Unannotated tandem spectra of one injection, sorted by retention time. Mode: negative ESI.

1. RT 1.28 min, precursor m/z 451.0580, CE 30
mz,intensity
191.0561,100

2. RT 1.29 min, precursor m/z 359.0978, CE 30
mz,intensity
197.0440,100

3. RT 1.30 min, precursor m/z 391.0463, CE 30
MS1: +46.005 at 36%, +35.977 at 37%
mz,intensity
110.7704,22
147.6640,24
216.9913,100

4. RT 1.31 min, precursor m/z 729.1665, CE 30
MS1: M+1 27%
mz,intensity
375.0698,100

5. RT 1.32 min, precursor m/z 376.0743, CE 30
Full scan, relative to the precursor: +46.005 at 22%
mz,intensity
134.0381,72
135.0426,100
201.0150,68

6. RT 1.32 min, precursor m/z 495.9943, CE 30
mz,intensity
217.9671,100

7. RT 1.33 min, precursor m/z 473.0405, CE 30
mz,intensity
135.0463,24
179.0352,41
191.0562,100
375.0671,57
388.6852,15

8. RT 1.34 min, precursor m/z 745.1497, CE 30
mz,intensity
353.0866,13
375.0694,92
391.0446,100

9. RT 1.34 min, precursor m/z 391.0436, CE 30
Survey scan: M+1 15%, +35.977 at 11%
mz,intensity
135.0435,37
216.9906,100

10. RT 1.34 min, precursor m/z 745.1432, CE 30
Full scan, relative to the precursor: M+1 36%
mz,intensity
353.0876,16
375.0712,48
391.0426,100

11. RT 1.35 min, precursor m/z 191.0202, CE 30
mz,intensity
111.0063,100

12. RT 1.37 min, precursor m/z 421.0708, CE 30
mz,intensity
111.0423,6
135.0450,21
157.0263,8
179.0343,55
201.0163,100
259.0293,11
375.0702,89

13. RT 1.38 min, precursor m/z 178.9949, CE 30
mz,intensity
134.0361,100

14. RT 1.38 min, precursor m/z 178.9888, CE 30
mz,intensity
134.0364,100
148.5161,48

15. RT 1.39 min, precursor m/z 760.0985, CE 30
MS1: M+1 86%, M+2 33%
mz,intensity
407.0036,100
408.0160,67
760.0932,53

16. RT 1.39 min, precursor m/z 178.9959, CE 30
mz,intensity
135.0446,100

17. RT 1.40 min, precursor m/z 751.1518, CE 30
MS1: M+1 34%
mz,intensity
375.0697,100
464.2450,6

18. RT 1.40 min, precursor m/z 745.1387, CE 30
mz,intensity
191.0579,9
353.0882,14
375.0714,60
391.0431,100

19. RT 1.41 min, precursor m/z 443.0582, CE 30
mz,intensity
135.0453,62
179.0347,100
191.0558,80
201.0182,51
353.0876,20
375.0720,90

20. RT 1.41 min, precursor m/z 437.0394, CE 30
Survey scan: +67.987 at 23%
mz,intensity
179.0358,73
216.9893,100
234.9924,75
262.9861,34
275.0095,29
275.0233,63
391.0375,43

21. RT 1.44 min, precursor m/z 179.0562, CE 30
mz,intensity
135.0471,100

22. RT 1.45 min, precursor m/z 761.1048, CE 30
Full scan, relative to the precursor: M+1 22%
mz,intensity
391.0421,18
407.0091,100
408.0067,28
409.0200,24

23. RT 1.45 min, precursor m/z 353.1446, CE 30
mz,intensity
127.0397,4
134.0368,10
135.0447,86
161.0237,4
173.0449,3
179.0349,34
191.0560,100

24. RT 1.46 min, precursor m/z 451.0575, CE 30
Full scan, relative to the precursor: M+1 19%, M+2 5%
mz,intensity
135.0451,18
179.0369,47
191.0554,100
260.9736,10

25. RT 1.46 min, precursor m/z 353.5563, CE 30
mz,intensity
107.0509,5
111.0445,4
127.0401,4
134.0371,14
135.0447,85
136.0486,48
161.0241,4
171.0280,5
173.0437,5
179.0356,33
180.0379,18
191.0559,100
192.0596,57

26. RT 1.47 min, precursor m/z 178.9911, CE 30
mz,intensity
134.0372,100
138.6664,32

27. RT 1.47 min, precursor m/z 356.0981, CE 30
mz,intensity
135.0447,100
136.0477,34
180.0370,26
181.0396,39

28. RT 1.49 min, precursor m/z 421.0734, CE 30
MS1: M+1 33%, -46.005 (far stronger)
mz,intensity
134.0347,7
135.0445,24
157.0260,11
173.0430,8
179.0347,43
201.0176,100
259.0262,5
375.0695,97

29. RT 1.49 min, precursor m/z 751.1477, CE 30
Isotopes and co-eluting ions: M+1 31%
mz,intensity
375.0692,100
751.1522,11

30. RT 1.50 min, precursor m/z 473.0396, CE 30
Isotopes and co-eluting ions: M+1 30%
mz,intensity
135.0446,19
179.0342,64
191.0560,100
375.0647,12

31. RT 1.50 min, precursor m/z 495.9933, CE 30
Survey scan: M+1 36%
mz,intensity
115.9189,42
217.9648,100
247.9755,57
288.9696,69

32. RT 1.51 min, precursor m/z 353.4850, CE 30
mz,intensity
107.0491,3
111.0453,4
134.0372,14
135.0448,83
136.0476,4
161.0244,4
173.0441,4
179.0349,41
191.0559,100
192.0598,5

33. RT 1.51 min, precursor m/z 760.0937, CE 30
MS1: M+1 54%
mz,intensity
405.9998,22
407.0085,100
408.0171,31
553.0679,23

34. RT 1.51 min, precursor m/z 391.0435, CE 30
mz,intensity
134.0365,30
135.0439,28
173.0013,29
179.0346,35
216.9893,100

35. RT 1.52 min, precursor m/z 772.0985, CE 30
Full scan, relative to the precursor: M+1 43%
mz,intensity
402.0117,52
710.0991,100

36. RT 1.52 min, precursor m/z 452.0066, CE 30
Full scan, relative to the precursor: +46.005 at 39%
mz,intensity
191.0529,100

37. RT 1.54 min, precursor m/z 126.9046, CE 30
mz,intensity
126.9047,100

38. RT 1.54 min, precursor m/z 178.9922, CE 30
mz,intensity
131.4854,28
134.0356,82
135.0446,100

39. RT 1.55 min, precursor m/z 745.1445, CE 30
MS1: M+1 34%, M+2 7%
mz,intensity
179.0347,14
353.0906,13
375.0682,39
391.0437,100

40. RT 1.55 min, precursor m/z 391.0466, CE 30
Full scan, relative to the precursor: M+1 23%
mz,intensity
134.0349,50
135.0431,48
179.0355,88
216.9902,100

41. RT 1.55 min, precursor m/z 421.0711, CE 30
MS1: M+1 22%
mz,intensity
135.0266,6
135.0453,7
157.0260,9
161.0229,6
173.0471,7
179.0352,62
201.0166,92
259.0299,4
375.0698,100

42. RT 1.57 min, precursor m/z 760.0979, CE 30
mz,intensity
425.0134,100
553.0552,85

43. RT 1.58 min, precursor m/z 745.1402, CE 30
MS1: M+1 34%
mz,intensity
375.0717,45
375.3714,12
391.0434,100

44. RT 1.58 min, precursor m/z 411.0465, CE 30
mz,intensity
173.0452,24
179.0341,27
191.0560,28
201.0171,80
375.0717,100

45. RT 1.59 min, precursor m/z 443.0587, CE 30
mz,intensity
179.0347,100
191.0569,64
201.0186,55
375.0689,93

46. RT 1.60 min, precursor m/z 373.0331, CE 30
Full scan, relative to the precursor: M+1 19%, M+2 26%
mz,intensity
149.0612,100

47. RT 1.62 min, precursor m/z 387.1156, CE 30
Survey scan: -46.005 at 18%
mz,intensity
118.9420,100
363.2652,23

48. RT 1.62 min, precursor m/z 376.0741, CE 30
mz,intensity
136.0506,42
180.0375,70
202.0188,100

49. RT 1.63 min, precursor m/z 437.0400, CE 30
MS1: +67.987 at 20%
mz,intensity
275.0073,100

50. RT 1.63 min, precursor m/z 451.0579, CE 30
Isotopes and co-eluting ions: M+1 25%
mz,intensity
179.0359,64
191.0572,100

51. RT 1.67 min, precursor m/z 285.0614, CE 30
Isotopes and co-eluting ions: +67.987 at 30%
mz,intensity
108.0207,100

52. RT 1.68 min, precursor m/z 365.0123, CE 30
mz,intensity
108.0206,66
109.0286,54
119.0496,30
120.9948,58
153.0190,100
210.9917,70

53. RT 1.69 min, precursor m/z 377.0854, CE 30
mz,intensity
161.0243,100

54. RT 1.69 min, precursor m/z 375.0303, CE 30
mz,intensity
134.0377,26
135.0449,41
149.0607,25
157.0260,32
161.0243,11
179.0346,37
201.0170,100

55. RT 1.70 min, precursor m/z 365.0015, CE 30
mz,intensity
108.0211,68
109.0296,47
119.0500,66
120.9960,51
153.0180,100
210.9927,86
303.2744,12

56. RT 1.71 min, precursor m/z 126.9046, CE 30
mz,intensity
126.9051,100

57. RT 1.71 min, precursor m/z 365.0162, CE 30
mz,intensity
119.0502,85
120.9958,77
153.0193,100
210.9922,39

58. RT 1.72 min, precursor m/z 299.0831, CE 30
mz,intensity
126.9048,65
137.0234,100

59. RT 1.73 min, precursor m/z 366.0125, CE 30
mz,intensity
160.0404,100

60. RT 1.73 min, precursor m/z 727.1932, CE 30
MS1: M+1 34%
mz,intensity
303.0722,100
666.5109,56

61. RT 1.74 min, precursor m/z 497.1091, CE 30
mz,intensity
137.0236,65
341.0894,100
362.0252,67

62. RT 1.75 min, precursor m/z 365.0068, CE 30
mz,intensity
119.0503,53
120.9969,99
153.0201,100
210.9972,45

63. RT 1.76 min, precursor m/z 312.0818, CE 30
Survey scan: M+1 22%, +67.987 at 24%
mz,intensity
174.0486,100

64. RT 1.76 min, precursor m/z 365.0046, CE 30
mz,intensity
109.0290,57
119.0497,90
120.9955,100
153.0195,87
210.9920,69

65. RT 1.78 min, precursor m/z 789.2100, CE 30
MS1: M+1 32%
mz,intensity
517.1190,100
789.2133,85

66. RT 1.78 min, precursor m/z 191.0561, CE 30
mz,intensity
160.1030,100

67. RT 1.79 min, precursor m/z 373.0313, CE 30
mz,intensity
193.0536,100

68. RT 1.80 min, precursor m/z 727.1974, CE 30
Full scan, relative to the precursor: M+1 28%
mz,intensity
199.0246,100
394.8096,53

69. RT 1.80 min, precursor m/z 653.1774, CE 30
mz,intensity
159.4200,21
173.0465,100

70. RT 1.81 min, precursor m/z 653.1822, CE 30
mz,intensity
173.0443,100

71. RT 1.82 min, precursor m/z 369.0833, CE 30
mz,intensity
173.0434,100

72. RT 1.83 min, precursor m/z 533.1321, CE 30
mz,intensity
191.0550,100

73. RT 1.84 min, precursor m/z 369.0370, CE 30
mz,intensity
135.0462,25
173.0462,100

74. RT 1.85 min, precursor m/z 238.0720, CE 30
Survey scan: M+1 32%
mz,intensity
232.9944,100

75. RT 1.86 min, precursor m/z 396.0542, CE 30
mz,intensity
137.0237,23
173.0455,100
173.8447,27

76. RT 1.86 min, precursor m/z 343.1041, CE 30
mz,intensity
109.0291,100

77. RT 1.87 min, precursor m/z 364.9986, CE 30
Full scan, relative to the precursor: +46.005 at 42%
mz,intensity
120.9951,100

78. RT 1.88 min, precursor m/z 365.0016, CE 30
mz,intensity
119.0495,81
120.9957,100
153.0169,81

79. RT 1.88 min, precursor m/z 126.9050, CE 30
mz,intensity
126.9041,100

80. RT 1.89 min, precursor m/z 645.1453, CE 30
mz,intensity
173.0446,100
311.0775,28

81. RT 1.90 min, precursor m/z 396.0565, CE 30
mz,intensity
173.0453,100

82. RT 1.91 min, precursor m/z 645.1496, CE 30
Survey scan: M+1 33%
mz,intensity
173.0452,100

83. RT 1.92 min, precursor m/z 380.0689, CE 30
mz,intensity
173.0455,100
174.0470,60

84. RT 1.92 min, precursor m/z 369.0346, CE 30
mz,intensity
137.0244,40
173.0452,100

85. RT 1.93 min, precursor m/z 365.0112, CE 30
mz,intensity
120.9959,100

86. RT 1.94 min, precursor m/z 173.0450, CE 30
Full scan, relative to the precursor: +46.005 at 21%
mz,intensity
110.3373,100

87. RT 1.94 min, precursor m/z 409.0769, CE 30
mz,intensity
135.0426,77
173.0434,100

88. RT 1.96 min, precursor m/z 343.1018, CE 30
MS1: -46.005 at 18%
mz,intensity
135.0464,100
150.0310,61
165.0192,62
181.0496,59

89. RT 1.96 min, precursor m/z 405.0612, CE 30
mz,intensity
135.0443,51
175.0238,100
179.0343,49

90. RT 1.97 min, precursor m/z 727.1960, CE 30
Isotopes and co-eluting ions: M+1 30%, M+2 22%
mz,intensity
137.0252,100

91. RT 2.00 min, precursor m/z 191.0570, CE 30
mz,intensity
169.0476,100

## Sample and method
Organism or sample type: Ipomoea batatas
Acquired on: Shimadzu LCMS-9030
This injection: strain: Atacama; material: leaves; extract: 80% methanol; method: reversed-phase C18, negative mode, Shimadzu LCMS-9030 qTOF; number: 4
Study: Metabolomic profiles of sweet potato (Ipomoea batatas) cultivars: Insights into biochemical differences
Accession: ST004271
